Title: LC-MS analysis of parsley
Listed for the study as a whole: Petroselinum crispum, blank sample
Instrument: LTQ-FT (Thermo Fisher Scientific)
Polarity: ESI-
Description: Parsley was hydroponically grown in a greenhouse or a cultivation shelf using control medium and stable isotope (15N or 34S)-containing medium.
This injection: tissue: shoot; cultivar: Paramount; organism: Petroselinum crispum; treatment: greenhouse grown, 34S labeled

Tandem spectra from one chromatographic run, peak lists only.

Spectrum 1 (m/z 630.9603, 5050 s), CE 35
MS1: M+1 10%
219.011 25
231.038 15
269.064 41
280.961 100
282.002 16
319.119 39
331.114 63
369.103 37
381.109 60
415.485 14
430.998 53
461.383 14
470.394 15
481.322 34
563.338 43
584.155 19
611.139 38
612.973 16

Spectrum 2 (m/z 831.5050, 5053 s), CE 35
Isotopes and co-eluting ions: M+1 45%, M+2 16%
241.039 17
255.216 36
256.265 11
277.204 15
278.316 20
297.134 26
391.260 46
392.283 26
409.278 10
414.316 9
553.355 100
554.385 61
571.421 13
572.530 26
575.549 20
771.839 19
772.640 31
786.468 12

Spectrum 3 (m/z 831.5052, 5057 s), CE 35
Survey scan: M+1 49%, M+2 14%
241.114 46
255.243 70
277.246 20
297.069 30
298.032 11
391.282 56
392.210 40
413.325 10
553.290 100
554.357 84
571.471 30
572.514 25
575.367 11
576.455 21
770.768 22
771.583 22
772.588 32
786.617 18

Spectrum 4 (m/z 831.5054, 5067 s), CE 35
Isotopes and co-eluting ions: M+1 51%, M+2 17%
241.030 15
277.313 17
297.055 13
391.332 46
413.332 8
553.286 91
571.396 18
575.279 25
770.485 100
771.555 34

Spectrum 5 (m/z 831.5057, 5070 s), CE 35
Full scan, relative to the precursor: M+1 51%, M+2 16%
241.018 18
277.242 15
297.030 13
391.323 43
413.288 10
553.300 97
571.290 19
575.383 26
593.353 5
770.409 100
771.540 32

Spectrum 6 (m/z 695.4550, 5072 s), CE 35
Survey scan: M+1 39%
279.207 65
415.252 71
431.377 4
433.231 24
441.407 22
463.409 13
501.230 19
630.928 100
677.313 23

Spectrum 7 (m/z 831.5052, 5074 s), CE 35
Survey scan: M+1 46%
241.048 21
255.256 51
277.314 17
297.151 19
391.315 37
413.178 7
553.406 100
571.385 30
575.352 27
770.466 96
771.423 29

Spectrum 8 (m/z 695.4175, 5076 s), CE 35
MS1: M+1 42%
249.099 9
279.305 89
397.358 6
415.186 65
431.427 4
433.290 35
441.326 25
459.394 6
463.253 15
501.267 22
631.011 100
677.265 21

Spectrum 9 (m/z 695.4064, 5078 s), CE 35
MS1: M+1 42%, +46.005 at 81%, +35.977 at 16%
249.217 5
279.209 68
415.190 56
433.202 22
441.418 19
459.433 6
463.329 10
501.139 16
631.039 100
651.331 9
676.679 10
677.390 28

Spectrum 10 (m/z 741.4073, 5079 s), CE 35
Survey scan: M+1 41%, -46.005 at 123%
255.176 20
277.232 100
279.326 80
280.285 59
291.148 25
313.021 18
415.404 22
447.170 29
461.024 21
462.410 18
505.342 88
571.378 22
641.801 18
673.633 39
676.923 31
681.636 22
694.886 29
705.029 67

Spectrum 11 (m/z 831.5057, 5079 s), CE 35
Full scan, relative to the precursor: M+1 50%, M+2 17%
241.038 25
255.197 63
277.187 33
297.060 18
391.302 61
392.306 44
410.273 9
413.376 8
498.543 9
553.334 93
554.360 100
571.360 36
572.432 21
575.286 28
576.305 44
771.509 33
772.476 36
786.363 8

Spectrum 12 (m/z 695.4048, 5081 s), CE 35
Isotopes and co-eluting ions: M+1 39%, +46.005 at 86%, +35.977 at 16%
209.129 8
249.214 13
279.338 66
415.220 67
433.349 22
441.405 14
445.170 4
463.294 14
501.268 13
630.946 100
676.812 11
677.433 29

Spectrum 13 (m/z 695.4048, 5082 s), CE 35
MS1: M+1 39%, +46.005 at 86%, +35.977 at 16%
227.262 8
279.178 100
280.312 21
415.179 95
416.260 31
433.220 45
434.325 6
441.466 14
442.521 9
463.219 20
464.358 5
632.149 22
677.436 28
678.385 20

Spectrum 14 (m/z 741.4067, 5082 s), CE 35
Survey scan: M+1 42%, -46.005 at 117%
255.299 100
276.990 21
278.221 65
280.324 31
295.066 20
362.141 20
415.477 21
448.420 24
480.392 58
481.457 15
505.478 22
594.032 19
611.411 21
641.774 33
673.970 19
697.659 22
715.608 23
726.994 23

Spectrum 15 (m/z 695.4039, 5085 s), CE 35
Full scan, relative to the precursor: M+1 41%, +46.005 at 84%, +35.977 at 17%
209.105 13
249.286 17
279.350 77
415.190 62
433.320 23
441.316 26
463.276 16
501.090 8
630.980 100
676.700 16
677.369 43

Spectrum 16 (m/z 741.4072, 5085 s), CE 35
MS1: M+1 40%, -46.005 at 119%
277.184 100
313.305 13
415.127 22
431.056 16
439.276 14
455.127 15
480.401 58
485.202 20
505.408 15
631.228 23
667.020 13
677.148 24
691.340 19
695.234 38
718.063 17
722.023 53
722.663 27
723.331 18

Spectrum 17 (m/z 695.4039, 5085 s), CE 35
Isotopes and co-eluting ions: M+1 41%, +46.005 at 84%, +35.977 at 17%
279.264 88
280.194 11
415.238 100
416.307 13
433.328 41
434.366 6
441.408 18
442.225 5
445.253 5
459.450 5
463.227 17
632.137 17
677.546 23
678.446 9

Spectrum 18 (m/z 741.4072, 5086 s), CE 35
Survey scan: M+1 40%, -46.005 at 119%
277.178 41
279.230 100
281.263 35
282.202 10
283.228 12
342.937 8
393.195 15
412.366 8
505.343 17
506.283 21
541.718 8
594.082 16
646.580 11
698.838 18
704.236 8
705.751 12
722.889 12
724.711 20

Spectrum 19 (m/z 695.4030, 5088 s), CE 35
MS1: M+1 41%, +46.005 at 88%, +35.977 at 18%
227.164 7
249.310 9
279.283 90
280.335 20
415.240 100
416.347 17
417.240 5
431.205 5
433.262 39
434.242 11
441.412 19
442.405 7
459.325 6
463.343 14
464.432 6
632.004 14
677.391 25
678.351 12

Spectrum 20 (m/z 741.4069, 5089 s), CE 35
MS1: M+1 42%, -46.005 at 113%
255.290 27
278.719 40
279.348 100
280.337 20
281.263 16
283.324 17
412.441 16
450.230 11
480.237 23
505.322 40
507.316 30
641.424 12
658.064 13
674.807 18
682.410 13
696.246 12
697.345 9
706.928 10

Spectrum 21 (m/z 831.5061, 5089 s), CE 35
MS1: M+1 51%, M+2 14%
241.041 24
255.289 59
256.190 19
277.275 29
278.350 7
297.138 29
391.283 71
392.334 26
413.310 11
553.294 100
554.403 74
571.288 18
572.363 18
575.174 14
576.297 25
771.522 22
772.295 18
786.398 10

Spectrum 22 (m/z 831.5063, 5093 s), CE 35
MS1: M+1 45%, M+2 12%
241.077 30
255.316 82
277.317 35
297.056 39
298.079 12
391.228 60
392.364 51
413.385 16
552.254 11
553.318 100
554.398 85
571.257 22
572.273 16
575.290 43
576.330 27
771.536 33
772.426 37
786.525 20

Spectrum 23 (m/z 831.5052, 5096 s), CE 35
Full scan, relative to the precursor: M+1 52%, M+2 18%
241.115 16
255.302 55
297.131 16
391.302 52
413.313 8
553.320 94
571.266 26
575.303 22
770.474 100
771.544 40

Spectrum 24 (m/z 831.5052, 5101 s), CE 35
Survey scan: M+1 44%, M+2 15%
241.127 14
297.130 17
391.377 36
413.274 6
553.284 69
571.310 20
575.300 18
770.458 100
771.539 20

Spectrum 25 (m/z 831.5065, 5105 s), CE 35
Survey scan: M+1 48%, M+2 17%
241.002 21
277.315 23
297.084 16
315.247 7
391.284 44
413.327 5
553.268 100
571.355 24
575.314 19
770.479 94
771.564 40

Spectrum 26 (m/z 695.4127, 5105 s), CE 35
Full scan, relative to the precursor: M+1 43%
249.222 5
279.326 70
415.298 56
433.261 27
441.305 17
463.184 9
630.983 100
650.962 4
677.357 28

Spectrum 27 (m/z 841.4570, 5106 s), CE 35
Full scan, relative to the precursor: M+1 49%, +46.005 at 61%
379.310 26
397.178 62
415.280 19
591.281 100
597.226 5
609.234 30
629.099 40
647.222 22
764.254 4
797.299 5
805.533 5

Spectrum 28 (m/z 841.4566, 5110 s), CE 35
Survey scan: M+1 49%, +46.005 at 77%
249.123 9
287.220 7
379.062 41
397.209 58
415.137 15
591.172 100
609.190 36
629.151 14
647.254 32
750.905 5
764.485 14
805.357 9

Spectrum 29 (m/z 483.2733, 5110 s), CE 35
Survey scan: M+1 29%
153.064 7
227.007 6
255.244 100
391.351 4

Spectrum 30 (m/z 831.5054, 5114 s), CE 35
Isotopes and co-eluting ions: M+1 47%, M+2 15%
241.066 25
255.274 55
259.217 5
277.252 26
278.228 7
297.123 19
391.301 70
392.328 22
409.171 5
413.221 8
553.346 100
554.351 57
571.452 23
572.495 8
575.301 19
576.364 11
771.492 33
772.460 19
